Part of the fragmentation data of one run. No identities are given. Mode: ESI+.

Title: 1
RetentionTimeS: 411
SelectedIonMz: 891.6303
mass: [117.088,157.121,175.132,244.164,355.074,679.451,887.604,887.638,888.100,888.641]
abundance: [600,302,465,397,298,301,859,1000,756,633]

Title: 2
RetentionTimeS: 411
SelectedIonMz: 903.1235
mass: [244.166,389.266,899.682,900.144,900.290,900.324,900.641,901.154,901.617,903.123]
abundance: [79,34,39,77,44,44,92,55,434,1000]

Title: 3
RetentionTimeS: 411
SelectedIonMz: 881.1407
mass: [99.077,108.083,115.070,117.087,137.105,166.127,175.132,217.106,233.176,262.196]
abundance: [455,271,339,986,311,373,813,319,1000,294]

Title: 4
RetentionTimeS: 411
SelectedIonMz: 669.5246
mass: [119.026,159.002,233.151,325.199,338.111,365.137,667.365,667.477,667.536,669.526]
abundance: [36,42,98,66,35,95,58,58,94,1000]

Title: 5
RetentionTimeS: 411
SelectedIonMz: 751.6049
mass: [101.091,117.090,157.120,166.125,175.129,215.147,227.198,564.379,749.491,751.606]
abundance: [134,111,86,80,169,97,74,69,70,1000]

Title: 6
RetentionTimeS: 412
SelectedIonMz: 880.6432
mass: [101.093,108.083,117.087,137.104,157.120,175.131,233.174,262.195,291.217,320.234]
abundance: [300,552,655,443,515,1000,686,429,612,356]

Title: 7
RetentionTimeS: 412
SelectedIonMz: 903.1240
mass: [233.174,447.293,563.372,737.492,899.638,900.140,900.652,901.153,901.621,903.125]
abundance: [23,29,26,25,45,78,48,30,278,1000]

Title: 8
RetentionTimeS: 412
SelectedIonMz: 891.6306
mass: [117.086,157.118,175.130,215.146,273.189,302.210,737.495,887.606,888.106,888.618]
abundance: [464,501,709,650,493,579,479,833,1000,754]

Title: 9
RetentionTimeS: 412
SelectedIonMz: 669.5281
mass: [227.189,233.150,234.176,319.120,359.238,373.170,487.316,667.337,667.548,669.528]
abundance: [55,34,31,34,32,31,33,37,88,1000]

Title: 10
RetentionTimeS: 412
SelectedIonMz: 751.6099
mass: [99.075,117.088,137.105,166.126,186.122,215.147,233.176,283.264,563.368,751.606]
abundance: [98,178,86,71,130,77,121,96,71,1000]

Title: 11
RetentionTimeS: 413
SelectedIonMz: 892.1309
mass: [99.076,117.087,175.132,186.122,215.146,244.164,273.187,302.209,888.101,888.600]
abundance: [576,799,552,605,853,895,651,745,1000,797]

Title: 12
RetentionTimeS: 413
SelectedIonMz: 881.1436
mass: [108.082,115.072,117.088,137.104,166.129,175.131,195.148,204.153,233.172,291.218]
abundance: [376,349,416,463,353,1000,301,294,859,358]

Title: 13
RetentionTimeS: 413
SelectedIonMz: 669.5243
mass: [207.140,233.151,234.155,325.196,365.132,666.544,667.392,667.503,667.547,669.529]
abundance: [38,79,32,43,54,36,47,58,87,1000]

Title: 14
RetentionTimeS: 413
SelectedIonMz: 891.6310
mass: [117.087,175.132,186.124,215.144,244.166,273.186,302.207,737.503,887.600,888.102]
abundance: [666,892,747,779,812,1000,975,733,902,956]

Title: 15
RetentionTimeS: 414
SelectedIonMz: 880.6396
mass: [101.091,108.082,115.071,117.088,175.130,195.146,204.153,233.176,262.197,291.217]
abundance: [398,487,438,858,933,339,469,1000,316,438]

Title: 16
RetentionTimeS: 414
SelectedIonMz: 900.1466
mass: [99.077,101.096,115.071,117.090,186.122,215.145,505.330,679.464,737.509,900.146]
abundance: [238,214,214,360,990,376,191,188,274,1000]

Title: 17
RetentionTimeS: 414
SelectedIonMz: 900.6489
mass: [117.088,186.125,389.261,621.419,679.479,737.501,738.503,795.545,897.658,900.645]
abundance: [183,201,200,323,220,249,186,188,248,1000]

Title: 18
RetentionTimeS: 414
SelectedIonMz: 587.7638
mass: [87.041,99.076,108.082,115.071,117.087,137.106,157.121,175.131,233.176,586.042]
abundance: [301,253,936,519,1000,484,401,885,349,333]

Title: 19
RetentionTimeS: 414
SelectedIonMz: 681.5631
mass: [108.081,115.073,117.089,175.130,233.175,337.105,338.106,365.136,366.138,681.563]
abundance: [64,87,153,152,102,458,131,1000,245,661]

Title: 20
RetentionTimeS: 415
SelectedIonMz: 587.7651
mass: [99.078,108.082,117.088,137.103,157.120,175.131,204.152,233.173,425.313,586.048]
abundance: [286,1000,964,367,248,792,254,465,194,227]

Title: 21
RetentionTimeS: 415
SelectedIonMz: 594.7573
mass: [108.082,117.088,137.107,166.125,175.130,195.148,195.801,215.149,233.172,447.294]
abundance: [1000,563,452,415,362,568,367,344,342,417]

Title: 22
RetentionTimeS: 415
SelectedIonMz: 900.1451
mass: [233.175,244.159,273.189,302.209,389.252,563.377,621.421,795.559,897.677,900.146]
abundance: [229,174,170,179,199,276,296,227,199,1000]

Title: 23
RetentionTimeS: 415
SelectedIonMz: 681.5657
mass: [108.082,117.089,175.132,233.178,337.105,338.111,349.264,365.137,366.140,681.563]
abundance: [112,137,74,58,455,51,52,1000,135,835]

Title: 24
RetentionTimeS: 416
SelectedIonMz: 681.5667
mass: [108.082,117.088,137.104,175.131,233.174,337.107,338.104,365.136,366.137,681.565]
abundance: [110,199,108,135,158,388,111,944,205,1000]

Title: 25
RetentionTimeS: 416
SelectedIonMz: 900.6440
mass: [175.136,215.143,447.292,563.371,621.417,679.460,737.501,795.535,897.697,900.650]
abundance: [212,210,263,303,325,384,320,241,216,1000]

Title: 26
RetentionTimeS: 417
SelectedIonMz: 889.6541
mass: [117.087,175.132,186.123,215.145,233.174,244.165,273.186,302.207,679.461,795.543]
abundance: [755,497,1000,744,444,759,965,778,490,422]

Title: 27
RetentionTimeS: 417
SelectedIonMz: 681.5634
mass: [117.089,175.132,291.216,337.106,338.107,365.135,366.140,625.389,679.555,681.565]
abundance: [107,121,69,351,73,1000,210,85,62,917]

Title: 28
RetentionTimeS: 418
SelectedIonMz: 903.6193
mass: [302.209,505.333,621.415,679.464,900.144,900.646,901.150,901.601,901.642,903.627]
abundance: [40,42,36,30,140,162,97,43,56,1000]

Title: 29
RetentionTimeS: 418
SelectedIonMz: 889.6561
mass: [117.088,186.122,244.165,273.188,302.208,447.295,563.375,621.419,679.465,737.496]
abundance: [590,850,1000,887,660,615,612,792,643,627]

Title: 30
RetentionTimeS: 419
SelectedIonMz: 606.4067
mass: [155.072,193.771,194.104,213.119,227.201,261.133,365.135,415.245,495.268,551.329]
abundance: [286,440,389,289,1000,464,349,295,446,419]

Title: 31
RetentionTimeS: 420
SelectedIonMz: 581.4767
mass: [149.070,266.144,299.255,309.278,411.356,578.660,579.459,579.511,579.667,581.477]
abundance: [48,52,70,55,92,108,61,168,64,1000]

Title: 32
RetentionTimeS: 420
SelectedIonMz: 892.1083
mass: [117.087,186.122,215.144,233.173,244.166,273.188,331.228,563.374,621.419,737.501]
abundance: [940,913,747,594,963,845,590,674,1000,817]

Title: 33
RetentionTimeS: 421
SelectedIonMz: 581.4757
mass: [282.276,309.276,411.360,412.352,558.028,578.657,579.497,579.546,579.667,581.474]
abundance: [46,59,250,52,57,71,140,56,70,1000]

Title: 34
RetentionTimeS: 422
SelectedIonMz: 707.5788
mass: [117.087,137.101,175.130,233.175,351.213,365.137,366.146,367.140,705.519,707.580]
abundance: [132,76,56,55,49,621,231,55,58,1000]

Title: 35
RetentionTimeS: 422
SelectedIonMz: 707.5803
mass: [117.088,157.116,175.130,195.148,233.170,283.261,365.136,366.138,383.256,707.581]
abundance: [154,41,104,89,39,58,831,134,34,1000]

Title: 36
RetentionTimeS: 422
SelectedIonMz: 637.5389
mass: [121.068,217.105,254.243,309.283,325.162,325.199,337.104,423.352,635.516,637.533]
abundance: [41,49,58,54,48,70,53,115,84,1000]

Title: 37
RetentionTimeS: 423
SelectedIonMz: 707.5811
mass: [108.081,117.087,137.103,175.129,215.158,233.175,291.215,365.138,366.142,707.579]
abundance: [55,91,37,86,36,76,41,789,218,1000]

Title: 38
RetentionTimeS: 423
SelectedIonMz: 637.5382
mass: [150.136,217.105,325.199,337.102,437.371,454.042,634.413,635.431,635.523,637.534]
abundance: [38,56,117,68,38,37,41,40,99,1000]

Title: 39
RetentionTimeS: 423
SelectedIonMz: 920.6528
mass: [117.087,175.128,186.123,244.167,273.189,302.209,916.618,917.125,917.623,918.125]
abundance: [771,459,281,320,451,451,653,1000,562,331]

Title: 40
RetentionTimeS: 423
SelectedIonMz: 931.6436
mass: [87.039,175.127,215.141,447.292,503.334,853.598,924.320,929.173,929.663,931.643]
abundance: [52,60,67,100,54,56,61,95,168,1000]

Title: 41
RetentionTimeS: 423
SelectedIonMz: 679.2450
mass: [283.264,337.105,338.108,365.137,366.138,677.615]
abundance: [115,340,109,1000,245,50]

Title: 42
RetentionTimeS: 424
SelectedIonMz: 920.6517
mass: [117.087,175.131,215.145,244.165,273.182,302.209,360.252,916.619,917.121,917.627]
abundance: [497,346,379,314,340,463,300,846,1000,997]

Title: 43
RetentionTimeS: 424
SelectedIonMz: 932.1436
mass: [159.133,389.253,563.389,621.412,928.162,929.169,929.653,930.168,930.635,932.145]
abundance: [35,40,47,50,51,137,139,56,400,1000]

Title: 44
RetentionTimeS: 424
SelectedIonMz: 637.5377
mass: [87.042,97.065,121.101,325.205,337.119,621.415,634.445,635.418,635.528,637.538]
abundance: [39,28,32,34,49,26,33,34,30,1000]

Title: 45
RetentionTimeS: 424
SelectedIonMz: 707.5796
mass: [108.083,117.088,175.133,310.286,365.136,366.143,367.153,447.292,705.573,707.581]
abundance: [77,60,150,57,718,190,39,45,58,1000]

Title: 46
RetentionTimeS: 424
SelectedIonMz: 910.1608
mass: [108.082,117.088,137.106,157.117,159.136,175.132,233.175,262.194,291.219,349.262]
abundance: [281,325,353,259,221,1000,531,272,385,203]

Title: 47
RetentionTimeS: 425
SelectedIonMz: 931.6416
mass: [157.103,186.121,447.288,505.332,679.458,928.618,928.665,929.160,929.659,931.642]
abundance: [18,35,22,17,21,16,30,61,170,1000]

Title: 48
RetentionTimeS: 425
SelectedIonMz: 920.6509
mass: [117.088,186.123,244.167,302.209,563.380,679.464,795.532,916.630,917.115,917.638]
abundance: [692,351,344,315,425,422,330,728,1000,310]

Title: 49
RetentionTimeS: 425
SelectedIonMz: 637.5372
mass: [165.095,325.199,337.104,423.362,476.804,624.119,634.413,634.472,635.516,637.537]
abundance: [23,22,27,42,23,23,28,29,40,1000]

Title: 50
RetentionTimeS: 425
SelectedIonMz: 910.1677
mass: [101.093,108.083,117.087,137.106,157.119,175.132,204.152,233.174,262.197,291.218]
abundance: [355,376,731,465,317,1000,410,430,358,905]

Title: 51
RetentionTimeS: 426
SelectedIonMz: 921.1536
mass: [117.088,175.132,186.123,215.143,233.172,244.165,273.187,302.212,917.119,917.621]
abundance: [617,1000,963,546,546,980,800,585,858,864]

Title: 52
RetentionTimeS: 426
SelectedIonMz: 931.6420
mass: [117.088,186.124,505.333,563.377,737.501,911.621,928.675,929.163,929.668,931.643]
abundance: [30,33,26,27,33,27,32,91,113,1000]

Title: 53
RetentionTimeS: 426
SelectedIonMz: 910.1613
mass: [108.081,115.073,117.088,137.104,157.120,166.126,175.132,233.174,262.196,291.218]
abundance: [708,771,944,545,466,383,753,1000,379,520]

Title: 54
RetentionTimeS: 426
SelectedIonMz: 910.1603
mass: [99.075,101.092,115.071,117.089,157.119,175.131,233.176,262.195,291.219,320.240]
abundance: [323,329,264,595,350,896,1000,489,456,241]

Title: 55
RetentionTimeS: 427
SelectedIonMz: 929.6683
mass: [87.040,175.132,186.126,244.162,331.226,679.465,737.500,795.540,796.537,929.665]
abundance: [138,168,228,133,172,430,159,287,152,1000]

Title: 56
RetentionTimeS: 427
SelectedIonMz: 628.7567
mass: [117.090,194.102,283.263,290.155,319.173,325.210,328.685,386.218,625.502,628.759]
abundance: [136,169,118,126,107,92,100,98,266,1000]

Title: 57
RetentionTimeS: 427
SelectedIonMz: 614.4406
mass: [108.082,117.089,137.102,166.126,175.131,186.126,215.148,244.163,283.266,505.335]
abundance: [358,425,520,254,363,261,448,234,1000,276]

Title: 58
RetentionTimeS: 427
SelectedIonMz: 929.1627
mass: [115.074,157.119,175.133,186.123,244.166,505.339,563.373,621.423,795.550,929.162]
abundance: [203,239,286,468,267,362,374,333,194,1000]

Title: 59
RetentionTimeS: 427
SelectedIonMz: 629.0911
mass: [117.086,166.125,193.772,213.117,233.115,249.060,261.127,365.150,626.511,629.092]
abundance: [108,102,119,97,102,185,161,110,190,1000]

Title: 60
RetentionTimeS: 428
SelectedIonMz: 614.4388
mass: [108.082,117.088,166.126,175.131,186.122,195.145,215.148,233.172,283.262,447.290]
abundance: [611,583,344,623,566,363,512,422,1000,351]

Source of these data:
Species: Homo sapiens
Instrument: maXis
Material: skin
Clinical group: healthy
Project: DrugMetabolism
Repository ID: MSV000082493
